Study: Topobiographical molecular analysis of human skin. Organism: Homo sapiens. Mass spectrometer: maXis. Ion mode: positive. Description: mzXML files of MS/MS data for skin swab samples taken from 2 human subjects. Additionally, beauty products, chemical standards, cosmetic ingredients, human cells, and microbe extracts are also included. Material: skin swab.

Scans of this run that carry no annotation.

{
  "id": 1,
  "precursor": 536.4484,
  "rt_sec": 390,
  "msms": [[527.8755,100],[528.8885,58],[533.3909,49],[530.8625,46],[528.3776,32],[133.0825,30],[436.7666,29],[450.2732,22],[534.8370,21],[375.1958,20],[177.1079,19],[530.3523,19],[521.3454,18],[534.3381,18],[117.0958,18],[245.1361,18],[519.3508,18],[134.0826,17],[283.1667,17],[505.3033,16],[439.1793,15],[440.3175,15],[253.2172,14],[299.0628,14],[307.6803,14],[428.2690,14],[494.8154,14],[531.8781,14],[533.8699,14],[342.7656,13],[350.1670,13],[439.7652,13],[531.3544,13]]
}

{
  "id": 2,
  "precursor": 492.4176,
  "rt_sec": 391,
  "msms": [[483.8472,100],[484.3484,47],[486.3267,42],[490.3104,36],[490.8130,26],[486.8293,24],[133.0865,22],[392.7466,22],[484.8514,20],[384.2375,18],[395.2259,18],[177.1118,17],[475.3379,11],[221.1382,10],[254.1462,10],[199.1227,10],[393.2483,10],[487.3313,7],[365.2902,7],[400.2979,6],[188.1017,6],[210.1174,6],[287.1765,6],[265.1635,6],[315.2834,6],[461.8440,5],[127.1489,5],[395.7227,5],[489.3466,5],[271.2619,5],[113.1289,5],[323.7275,5]]
}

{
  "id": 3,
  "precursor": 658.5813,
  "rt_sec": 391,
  "msms": [[641.4836,100],[656.4927,71],[133.0843,36],[642.4880,30],[315.2948,28],[265.1640,25],[177.1110,24],[365.1409,21],[643.4869,19],[271.2593,17],[366.1533,16],[465.3787,14],[656.4287,13],[459.2806,12],[210.1174,12],[320.7509,11],[490.7504,11],[512.8077,11],[569.3596,11],[199.1291,11],[497.3127,11],[617.0457,11],[111.1199,11],[205.1270,11],[411.3197,11],[175.1237,10],[397.1655,10],[93.0658,10],[175.1053,10],[213.1079,10],[233.0763,10],[303.2325,10],[422.3523,10],[429.3723,10],[466.2970,10],[639.4669,10]]
}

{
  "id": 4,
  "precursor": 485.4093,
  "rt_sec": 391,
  "msms": [[476.8420,100],[482.4025,79],[477.3475,51],[483.8461,49],[465.3783,43],[479.3167,43],[479.8174,32],[177.1109,31],[466.3723,30],[483.4128,29],[133.0863,29],[392.7505,23],[221.1371,16],[395.2235,16],[265.1602,15],[384.2390,14],[283.1729,14],[478.3434,13],[393.2490,13],[407.3418,13],[475.3392,12],[315.2892,12],[243.1500,12],[277.0955,12],[357.7788,12],[483.3372,12],[377.2228,11],[477.8450,11],[478.8523,10],[385.7269,9],[224.1337,9],[211.1128,9],[233.0630,9],[244.1533,9],[345.2361,9]]
}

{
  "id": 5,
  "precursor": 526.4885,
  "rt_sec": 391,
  "msms": [[509.4040,100],[327.2023,40],[133.0852,33],[507.3871,28],[199.1208,25],[315.2869,24],[328.2021,20],[177.1118,19],[510.4047,18],[117.0914,15],[524.4115,15],[227.1341,14],[227.2379,14],[245.1371,14],[337.2701,14],[271.2659,14],[508.3788,14],[503.2979,13],[189.0395,12],[465.0871,12],[328.0164,10],[421.3578,10],[221.1418,10],[437.2688,9],[262.1788,9],[354.2226,9],[496.2979,9],[127.1453,9],[313.1552,9],[494.3174,8],[143.1131,8],[454.3152,8],[492.3770,8],[494.9346,8],[98.9859,8],[100.9898,8]]
}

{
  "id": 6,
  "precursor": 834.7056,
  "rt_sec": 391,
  "msms": [[817.5753,100],[832.6124,49],[103.0501,39],[466.7350,37],[175.1026,36],[503.2538,36],[760.3118,36],[766.3101,36],[107.0460,34],[172.0563,34],[102.0515,33],[283.1934,33],[309.1921,33],[319.2110,33],[441.2816,33],[693.9940,33],[117.0893,31],[131.0829,31],[161.1159,31],[177.1155,31],[327.2052,31],[333.2039,31],[493.2773,31],[555.6367,31],[830.7896,31],[145.1001,30],[177.0390,30],[231.1892,30],[255.1125,30],[271.2538,30],[425.2050,30],[501.7563,30],[769.7262,30],[818.5841,30],[130.0719,29],[133.0891,29]]
}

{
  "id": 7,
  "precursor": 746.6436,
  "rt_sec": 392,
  "msms": [[729.5331,100],[730.5321,64],[483.3670,52],[221.1406,36],[133.0844,35],[315.2878,27],[177.1133,25],[744.5394,24],[117.0882,23],[484.3701,20],[309.1844,20],[731.5458,19],[395.2382,17],[743.4119,17],[353.2160,16],[598.2656,16],[264.8381,15],[297.0292,15],[222.1439,14],[397.2369,14],[418.2168,14],[433.2742,14],[284.2918,14],[401.1654,14],[547.3405,14],[579.9194,14],[105.0681,13],[139.0724,13],[538.2473,13],[571.3191,13],[135.1053,13],[393.2170,13],[661.2614,13],[107.0460,12],[129.0660,12],[161.1108,12]]
}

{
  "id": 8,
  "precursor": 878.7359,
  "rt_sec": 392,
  "msms": [[862.6231,100],[861.6155,59],[177.1131,38],[679.4268,35],[353.2204,33],[876.6125,33],[533.4241,32],[863.6166,32],[392.1966,31],[444.2686,31],[205.1355,30],[529.3772,30],[207.1022,28],[170.1059,27],[117.0866,26],[201.1091,26],[236.1582,26],[254.1575,26],[397.2407,26],[411.3277,26],[561.2888,26],[588.2850,26],[662.3917,26],[698.3741,26],[227.1710,25],[253.1380,25],[265.1582,25],[267.1663,25],[281.1094,25],[447.3666,25],[129.0738,23],[133.0869,23],[155.1037,23],[257.0819,23],[266.1664,23],[291.1844,23]]
}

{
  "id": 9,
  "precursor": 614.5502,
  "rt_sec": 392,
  "msms": [[597.4575,100],[598.4592,41],[415.2531,39],[612.4631,38],[177.1133,23],[265.1604,22],[221.1352,21],[315.2868,21],[133.0843,19],[309.1897,19],[599.4530,12],[595.4449,11],[416.2506,11],[287.1748,10],[327.2138,10],[252.1615,9],[271.2675,9],[337.0969,9],[525.8238,9],[527.3253,9],[100.1166,9],[320.7663,9],[365.1359,9],[418.8416,9],[440.7011,9],[166.0848,8],[188.0976,8],[298.7346,8],[173.1547,8],[279.2159,8],[295.6978,8],[306.1545,8],[593.3443,8],[95.0809,8],[109.1004,8],[365.2787,8]]
}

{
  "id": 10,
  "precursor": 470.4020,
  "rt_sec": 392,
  "msms": [[461.8359,100],[462.3399,45],[464.3166,28],[468.3002,18],[464.8196,17],[462.8364,17],[463.3417,15],[468.7975,13],[370.7327,12],[451.3628,12],[468.3871,11],[102.0659,10],[450.2898,10],[453.3335,9],[377.2107,9],[452.3630,9],[373.7128,8],[133.0849,8],[261.1111,8],[177.1136,7],[371.7417,7],[298.1747,6],[301.2726,6],[343.2736,6],[452.9431,6],[395.7957,6],[434.7487,6],[461.9499,6],[221.1387,6],[323.2487,6],[464.5683,6]]
}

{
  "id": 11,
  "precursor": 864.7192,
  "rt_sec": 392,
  "msms": [[133.0835,100],[861.6060,78],[848.6030,70],[847.6047,59],[301.2770,54],[161.1176,53],[265.1682,46],[177.1095,41],[566.8655,35],[315.2867,34],[177.0073,33],[862.6114,33],[266.1685,31],[260.1385,30],[271.2643,30],[516.2532,30],[850.6255,30],[406.2467,29],[422.2337,29],[404.0657,28],[416.2455,28],[713.4286,28],[849.0490,28],[209.1559,27],[227.1441,27],[231.1105,27],[366.0810,27],[584.2941,27],[731.5822,27],[826.9830,27],[146.0871,25],[178.1147,25],[221.1432,25],[300.1314,25],[627.4057,25],[684.7646,25]]
}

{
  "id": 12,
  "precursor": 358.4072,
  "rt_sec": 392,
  "msms": [[163.0749,100],[340.3559,36],[105.0335,32],[322.3445,15],[164.0766,11],[341.3637,8],[323.3519,7],[356.2845,6],[109.1030,5],[272.2009,5],[235.2455,5],[166.1642,4],[218.0822,4],[340.0690,4],[101.0937,4],[175.0974,4],[201.1316,4],[127.1386,4],[257.9019,4],[296.3341,4],[124.1191,3],[315.1849,3],[145.0149,3],[221.0931,3],[343.2589,3],[267.2652,3]]
}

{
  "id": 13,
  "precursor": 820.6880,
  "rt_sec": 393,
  "msms": [[803.5705,100],[133.0867,56],[817.5938,48],[804.5727,45],[818.5969,34],[221.1346,32],[257.2455,22],[635.3746,18],[472.3401,18],[459.2701,16],[271.2620,15],[283.0229,15],[177.1212,14],[213.2146,14],[212.1194,13],[283.1741,13],[313.2714,13],[347.1599,13],[582.2826,13],[227.2341,13],[262.0502,13],[293.2143,13],[157.0985,12],[209.1474,12],[315.2828,12],[354.2314,12],[398.2399,12],[451.3623,12],[485.3307,12],[620.3594,12],[131.0638,11],[134.0898,11],[169.1971,11],[223.1408,11],[444.2102,11],[708.3085,11]]
}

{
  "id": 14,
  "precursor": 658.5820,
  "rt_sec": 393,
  "msms": [[641.4822,100],[177.1142,25],[642.4849,25],[133.0835,21],[656.4933,20],[643.4895,15],[459.2820,14],[315.2857,13],[221.1375,12],[641.3823,11],[598.4756,10],[365.1324,8],[309.1797,7],[349.2041,7],[327.1948,6],[606.8848,6],[271.2650,6],[372.0396,6],[644.4802,6],[183.2179,6],[189.1244,6],[243.1634,6],[267.1827,6],[314.7582,6],[337.1242,6],[155.0890,6],[184.2123,6],[218.1029,6],[223.1200,6],[231.0382,6],[557.0814,6],[569.3585,6],[643.8166,6],[654.8152,6],[135.0818,5],[233.0765,5]]
}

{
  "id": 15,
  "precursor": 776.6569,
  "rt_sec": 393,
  "msms": [[759.5475,100],[133.0853,76],[760.5414,57],[773.5593,55],[774.5589,32],[177.1166,31],[221.1411,25],[301.2723,23],[354.2209,22],[315.2873,21],[257.2457,19],[761.5676,17],[311.2127,17],[407.3430,17],[309.1911,16],[265.1654,16],[250.1482,15],[592.3667,13],[112.1219,13],[119.0878,13],[157.0138,13],[204.1573,13],[281.9436,13],[343.1707,13],[509.2305,13],[573.3621,13],[169.1945,12],[219.1171,12],[462.1207,12],[477.3745,12],[609.4492,12],[774.3006,12],[191.1036,12],[271.2661,12],[316.2976,12],[321.1251,12]]
}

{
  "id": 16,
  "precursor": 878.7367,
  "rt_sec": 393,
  "msms": [[861.6042,100],[133.0860,74],[862.6149,60],[547.3449,49],[428.7794,42],[833.7726,42],[412.2559,40],[736.6356,40],[863.6071,40],[119.0835,38],[185.1021,38],[562.3873,38],[127.1521,37],[359.3225,37],[435.1015,37],[530.1647,37],[575.3469,37],[795.5469,37],[845.7622,37],[317.2286,35],[770.7971,35],[855.4050,35],[147.1175,34],[271.2588,34],[762.6823,34],[131.0721,32],[223.1111,32],[439.3377,32],[497.2376,32],[584.2849,32],[671.3204,32],[747.4376,32],[762.8635,32],[849.4667,32],[111.0822,31],[221.1317,31]]
}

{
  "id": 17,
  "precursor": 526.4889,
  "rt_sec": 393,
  "msms": [[509.4034,100],[327.2001,56],[177.1115,42],[133.0857,34],[510.4061,31],[221.1370,13],[511.4074,12],[315.2869,12],[494.8199,11],[271.2637,11],[494.3115,9],[507.3830,8],[508.3920,8],[243.1466,7],[227.1239,7],[516.3348,7],[524.4198,7],[328.2072,7],[509.3406,7],[183.2088,6],[166.0874,6],[283.1723,6],[313.2785,6],[354.8854,6],[309.1963,6],[422.3672,6],[279.2135,5],[385.2352,5],[430.6671,5],[491.3719,5],[240.1192,5],[430.7001,5],[505.3038,5],[184.1026,4],[240.1562,4],[320.2671,4]]
}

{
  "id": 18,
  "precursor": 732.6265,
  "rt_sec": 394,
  "msms": [[715.5214,100],[729.5347,49],[716.5268,45],[353.2194,39],[133.0844,37],[177.1111,37],[257.2495,32],[221.1383,29],[309.1916,27],[213.2202,25],[730.5411,24],[548.3429,24],[265.1628,21],[117.0897,19],[547.3348,19],[105.0335,19],[717.5378,18],[222.1424,16],[301.2735,14],[726.0008,14],[175.0961,13],[365.1256,13],[178.1121,11],[205.1499,11],[258.2494,11],[266.1719,11],[316.2957,11],[726.5044,11],[274.0919,10],[604.2625,10],[112.1240,9],[155.0865,9],[271.2647,9],[272.2646,9],[481.7239,9],[730.3948,9]]
}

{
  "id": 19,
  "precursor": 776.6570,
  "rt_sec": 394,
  "msms": [[759.5406,100],[773.5592,69],[774.5576,66],[774.5964,64],[177.1147,58],[760.5461,46],[133.0876,34],[575.3580,31],[117.0930,30],[634.6079,29],[353.2176,26],[433.3426,25],[309.1854,24],[591.3624,24],[257.2512,22],[707.4780,22],[468.8897,21],[134.0888,20],[265.1934,20],[185.1264,19],[397.2459,19],[738.4282,17],[175.1343,17],[194.0004,17],[225.1500,17],[293.1326,17],[487.2510,17],[634.9285,17],[183.2074,16],[310.2074,16],[433.2952,16],[453.1424,16],[535.6171,16],[595.6429,16],[603.3900,16],[125.1068,15]]
}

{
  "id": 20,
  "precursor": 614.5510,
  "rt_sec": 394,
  "msms": [[597.4570,100],[598.4591,34],[133.0866,30],[415.2514,30],[221.1377,23],[177.1114,23],[231.1978,20],[315.2890,18],[612.4672,17],[337.1017,15],[353.2127,14],[599.4501,14],[593.3513,10],[416.2521,10],[553.4199,10],[183.2098,9],[227.2380,9],[309.1869,9],[161.1167,9],[189.0431,8],[371.2194,8],[509.4073,8],[271.2700,8],[173.1511,7],[316.2923,7],[155.1039,6],[533.0526,6],[582.3617,6],[242.1228,6],[262.1242,6],[375.2601,6],[584.3859,6],[243.1483,6],[377.2423,6],[401.2494,6],[441.4405,6]]
}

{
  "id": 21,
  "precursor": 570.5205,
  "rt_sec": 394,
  "msms": [[553.4302,100],[554.4355,51],[371.2273,41],[177.1107,21],[221.1379,18],[133.0849,17],[265.1621,12],[309.1922,12],[315.2851,11],[353.2124,10],[271.2640,9],[538.8336,9],[365.1379,8],[372.2309,8],[155.0950,7],[243.1460,6],[189.0440,6],[227.2481,6],[538.3400,6],[555.4349,6],[207.0551,6],[113.1319,5],[199.1264,5],[509.4054,5],[556.4413,5],[283.1714,5],[483.2689,5],[145.0174,4],[272.2667,4],[337.1049,4],[466.3808,4],[545.3606,4],[232.1276,4],[223.1824,4],[539.3362,4],[117.0937,4]]
}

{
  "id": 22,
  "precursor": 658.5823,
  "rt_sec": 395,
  "msms": [[641.4816,100],[642.4821,38],[459.2805,19],[133.0875,16],[460.2822,16],[643.4945,16],[155.1410,15],[265.1615,15],[315.2860,14],[656.4794,11],[360.3257,10],[310.1877,9],[443.5358,9],[491.4380,9],[348.6990,9],[189.0396,9],[337.1278,9],[638.8421,9],[175.0975,8],[229.1544,8],[353.2188,8],[355.0802,8],[125.0935,8],[221.1387,8],[348.2202,8],[177.1110,8],[184.2132,8],[239.1559,8],[421.6541,8],[538.3261,8],[558.8049,8],[592.2076,8],[617.9354,8],[644.5060,8],[223.1111,7],[231.0382,7]]
}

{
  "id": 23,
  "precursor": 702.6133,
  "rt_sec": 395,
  "msms": [[685.5086,100],[686.5137,42],[365.1339,34],[133.0859,32],[177.1113,26],[503.3065,18],[315.2887,17],[687.5154,15],[271.2603,14],[309.1892,12],[504.3071,12],[223.1555,11],[441.2640,10],[265.1631,8],[105.0319,8],[173.1549,7],[353.2158,7],[221.1362,7],[688.5071,6],[266.1654,6],[397.2441,6],[161.1148,6],[219.1169,6],[337.0977,6],[178.1137,6],[401.8745,6],[700.4983,6],[415.2645,5],[117.0936,5],[227.2354,5],[597.4619,5],[127.1469,5],[233.1763,4],[316.2861,4],[360.1745,4],[403.3491,4]]
}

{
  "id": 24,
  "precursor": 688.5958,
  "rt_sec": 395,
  "msms": [[671.4919,100],[133.0856,52],[177.1106,43],[672.4962,41],[685.5077,28],[673.5015,22],[301.2764,20],[309.1881,17],[686.5179,17],[257.2434,17],[353.2204,14],[503.3086,13],[504.3040,12],[371.2236,10],[265.1616,10],[117.0929,9],[485.2909,9],[221.1382,9],[161.1143,9],[183.2108,9],[309.2409,8],[353.0635,8],[178.1162,8],[284.1812,8],[271.2601,7],[269.1784,7],[316.2955,7],[103.0743,7],[310.1941,7],[346.2972,7],[367.2459,7],[390.3286,7],[675.4680,7],[134.0914,7],[397.2602,7],[407.3374,7]]
}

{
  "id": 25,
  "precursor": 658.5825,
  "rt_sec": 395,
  "msms": [[641.4803,100],[642.4871,57],[459.2754,28],[177.1102,24],[315.2887,20],[133.0852,19],[221.1395,14],[643.4854,13],[271.2604,13],[265.1685,11],[175.0956,8],[309.1832,8],[597.4427,7],[327.2181,7],[415.2352,7],[113.1325,7],[205.1372,6],[554.4345,6],[655.8649,6],[213.2268,6],[562.4037,6],[561.3972,6],[644.4826,5],[656.4937,5],[107.1303,5],[117.0850,5],[155.1087,5],[275.8838,5],[316.2960,5],[605.2692,5],[103.0764,5],[257.1584,5],[311.1631,5],[353.2221,5],[135.0827,5],[297.2245,5]]
}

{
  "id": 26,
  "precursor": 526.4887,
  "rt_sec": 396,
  "msms": [[509.4035,100],[327.2033,34],[133.0842,23],[177.1118,17],[510.4093,16],[511.4141,13],[221.1396,12],[271.2608,9],[328.2058,9],[428.2577,8],[265.1653,7],[243.1494,7],[315.2895,6],[117.0911,6],[199.1244,6],[127.1468,5],[353.2213,5],[183.2107,5],[166.0880,5],[494.3161,4],[227.2367,4],[245.1461,4],[316.2934,4],[436.7772,4],[155.0976,4],[178.1200,4],[329.1997,4],[524.4112,4],[97.0999,4],[272.2688,4],[337.2797,4],[134.0924,4],[266.1653,4],[310.1891,3],[421.3510,3],[320.7552,3]]
}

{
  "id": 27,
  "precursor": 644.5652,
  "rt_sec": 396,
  "msms": [[627.4677,100],[628.4707,36],[133.0862,34],[301.2708,22],[177.1117,21],[460.2852,15],[221.1367,14],[641.4807,14],[265.1648,13],[459.2789,12],[629.4738,12],[309.1924,9],[257.2483,8],[642.4784,8],[223.1473,7],[302.2739,7],[175.0984,6],[452.3721,6],[638.4432,6],[163.0725,5],[222.1499,5],[451.3551,4],[642.5959,4],[315.2926,4],[134.0867,4],[365.1435,4],[371.2263,4],[461.2859,4],[353.2187,4],[415.2548,4],[337.0970,4],[124.0792,4],[583.4446,4],[141.1599,3],[166.0899,3],[213.2240,3]]
}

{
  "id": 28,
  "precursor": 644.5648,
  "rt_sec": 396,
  "msms": [[627.2441,100],[133.0387,38],[459.1141,27],[177.0480,26],[628.2461,22],[642.2607,17],[221.0585,17],[641.2562,17],[257.1551,17],[265.0699,13],[629.2527,11],[309.0815,10],[315.1754,8],[271.1682,8],[258.1613,7],[316.1802,6],[117.0489,6],[353.0932,6],[219.0461,6],[302.1714,5],[301.1672,5],[134.0422,5],[561.1995,5],[125.0890,5],[345.1807,4],[266.0711,4],[583.2425,4],[365.0055,4],[397.0989,4],[415.1023,4],[547.1337,4],[315.0061,4],[460.1160,4],[283.0862,4],[546.6357,4],[327.0859,4]]
}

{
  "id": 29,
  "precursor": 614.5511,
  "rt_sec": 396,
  "msms": [[597.2452,100],[598.2455,36],[415.1032,26],[231.1121,18],[173.0913,17],[177.0488,16],[133.0400,14],[315.1745,11],[271.1642,8],[265.0678,6],[289.1331,6],[221.0610,5],[336.9835,5],[416.1110,5],[115.0723,4],[117.0509,4],[134.0424,4],[232.1139,4],[600.2437,4],[111.0769,4],[174.0909,4],[403.1876,4],[175.0372,3],[612.2463,3],[316.1833,3],[333.1763,3],[371.0948,3],[509.2196,3],[347.1560,3],[612.0051,3]]
}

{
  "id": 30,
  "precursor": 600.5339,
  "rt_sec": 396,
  "msms": [[583.2339,100],[177.0493,27],[584.2346,27],[133.0392,24],[257.1558,14],[415.1059,12],[221.0612,12],[598.2484,11],[365.0083,11],[301.1675,10],[265.0702,9],[597.2450,9],[173.0934,8],[585.2377,8],[416.1057,7],[315.1767,7],[309.0809,6],[178.0521,5],[539.2229,5],[397.1041,5],[213.1458,4],[417.1115,4],[593.7090,4],[261.0195,4],[183.1432,4],[327.0857,3],[345.1783,3],[117.0492,3],[310.0781,3],[495.2151,3]]
}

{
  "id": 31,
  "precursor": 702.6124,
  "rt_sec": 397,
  "msms": [[685.2656,100],[686.2677,59],[177.0480,37],[315.1799,21],[365.0077,18],[687.2717,18],[309.0880,16],[133.0366,15],[504.1399,13],[131.0194,12],[111.0763,11],[104.9955,11],[605.2107,10],[503.1268,10],[397.0961,10],[163.0140,9],[265.0723,9],[485.1187,8],[688.2679,8],[276.9921,7],[441.1100,7],[141.0437,7],[311.0996,7],[365.3391,7],[459.1185,7],[601.8073,7],[641.2482,7],[117.0499,7],[121.0623,7],[127.1083,7],[570.4515,7],[134.0397,6],[221.0585,6],[598.2478,6],[700.2699,6],[147.0291,6]]
}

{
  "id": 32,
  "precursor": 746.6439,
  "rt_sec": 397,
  "msms": [[729.2786,100],[730.2792,65],[221.0571,31],[133.0372,24],[744.2935,23],[315.1748,21],[731.2850,20],[177.0518,18],[547.1407,17],[309.0833,14],[397.1008,13],[148.0698,13],[504.1235,12],[265.0739,12],[249.0984,12],[271.1645,12],[102.0093,11],[117.0499,11],[549.7620,11],[553.0528,11],[734.1368,11],[193.0355,10],[219.0547,10],[298.9825,10],[394.9518,10],[401.4571,10],[702.7455,10],[717.5085,10],[328.9626,10],[481.0468,10],[560.1343,10],[108.9268,9],[111.0707,9],[371.1065,9],[443.1061,9],[642.2621,9]]
}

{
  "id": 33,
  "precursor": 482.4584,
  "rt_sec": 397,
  "msms": [[465.2133,100],[133.0380,50],[283.0738,40],[177.0486,33],[466.2143,23],[221.0597,19],[384.0954,15],[271.1620,11],[199.0563,10],[265.0695,9],[309.0820,8],[421.1976,8],[285.0830,8],[467.2185,7],[243.0646,7],[195.0528,7],[227.1572,7],[284.0791,6],[353.0858,6],[315.1768,6],[183.1443,6],[127.1010,6],[397.1021,6],[155.0435,5],[144.0268,5],[188.0319,4],[312.1232,4],[459.1064,4],[166.0284,4],[104.9921,4],[117.0506,4],[142.0417,4],[461.1096,4]]
}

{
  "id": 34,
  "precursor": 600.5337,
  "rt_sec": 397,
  "msms": [[583.0262,100],[132.9926,56],[364.8738,51],[173.0317,44],[584.0282,42],[301.0592,40],[598.0337,28],[414.9583,23],[597.0366,20],[176.9869,19],[257.0638,18],[415.9567,18],[220.9834,18],[326.9694,17],[502.4453,16],[169.0714,15],[264.9814,15],[117.0060,14],[282.9692,14],[493.9536,13],[594.0061,13],[115.0305,12],[183.0794,11],[315.0582,11],[133.9947,10],[174.0302,10],[593.4734,10],[260.9279,10],[232.0326,9],[141.0646,9],[258.0624,9],[302.0578,9],[593.5074,9],[125.0447,8],[231.0283,8],[234.0195,8]]
}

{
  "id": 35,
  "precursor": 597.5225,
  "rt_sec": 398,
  "msms": [[173.0306,100],[583.0255,50],[115.0314,45],[176.9891,36],[132.9910,35],[220.9817,32],[414.9606,26],[231.0291,23],[271.0704,23],[315.0656,20],[117.0112,18],[174.0305,18],[308.9616,17],[326.9662,15],[183.0785,15],[584.0322,14],[272.0721,13],[370.9714,13],[415.9669,13],[301.0583,13],[466.3612,13],[364.8756,12],[196.9940,11],[251.0059,11],[242.9742,11],[257.0659,11],[161.0111,10],[553.0206,9],[562.9451,9],[114.8621,9],[173.8761,9],[184.0843,9],[199.9788,9],[264.9727,9],[336.8595,9],[130.9763,8]]
}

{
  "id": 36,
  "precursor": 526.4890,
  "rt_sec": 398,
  "msms": [[509.0428,100],[326.9689,31],[510.0494,31],[132.9906,16],[176.9871,13],[271.0704,8],[511.0473,8],[493.9650,7],[220.9822,6],[327.9729,6],[315.0661,6],[272.0754,4],[127.0574,3],[308.9715,3]]
}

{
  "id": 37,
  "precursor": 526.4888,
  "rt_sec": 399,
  "msms": [[509.0448,100],[326.9693,44],[510.0464,29],[132.9917,20],[176.9861,12],[315.0668,11],[220.9828,10],[271.0695,8],[511.0518,7],[327.9737,6],[308.9688,4],[282.9738,4],[359.0609,4],[421.0517,3],[465.0498,3],[316.0706,3],[264.9779,3]]
}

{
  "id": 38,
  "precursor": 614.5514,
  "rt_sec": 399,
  "msms": [[597.0330,100],[598.0361,30],[173.0306,24],[414.9586,23],[231.0319,19],[132.9917,14],[176.9881,12],[315.0692,10],[271.0673,10],[220.9809,10],[115.0295,9],[336.8622,8],[599.0408,7],[415.9598,7],[174.0310,6],[600.0390,5],[183.0799,5],[117.0054,5],[227.0759,5],[289.0323,4],[352.9657,4],[264.9810,4],[553.0407,4],[218.9656,4],[309.0186,3],[308.9743,3],[612.9184,3],[175.0095,3]]
}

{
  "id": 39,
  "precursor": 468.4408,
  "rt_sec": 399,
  "msms": [[451.0433,100],[282.9739,29],[257.0635,23],[132.9907,23],[176.9877,22],[452.0467,22],[220.9810,15],[361.9638,12],[453.0457,7],[264.9772,7],[370.9706,6],[213.0691,6],[238.9812,6],[283.9772,5],[363.0518,4],[301.0559,4],[242.9792,3],[466.0589,3],[396.9793,3]]
}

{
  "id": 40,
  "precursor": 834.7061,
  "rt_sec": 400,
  "msms": [[817.2943,100],[818.3022,41],[177.0490,34],[133.0383,27],[309.0822,15],[271.1668,14],[221.0627,13],[819.2977,12],[175.0305,11],[353.0905,11],[315.1741,11],[737.2354,9],[316.1812,8],[265.0663,7],[485.1250,7],[134.0424,7],[441.1236,7],[161.0604,7],[183.1471,7],[635.1524,7],[113.0917,7],[365.0128,6],[643.3967,6],[385.1533,6],[447.1999,6],[820.3044,6]]
}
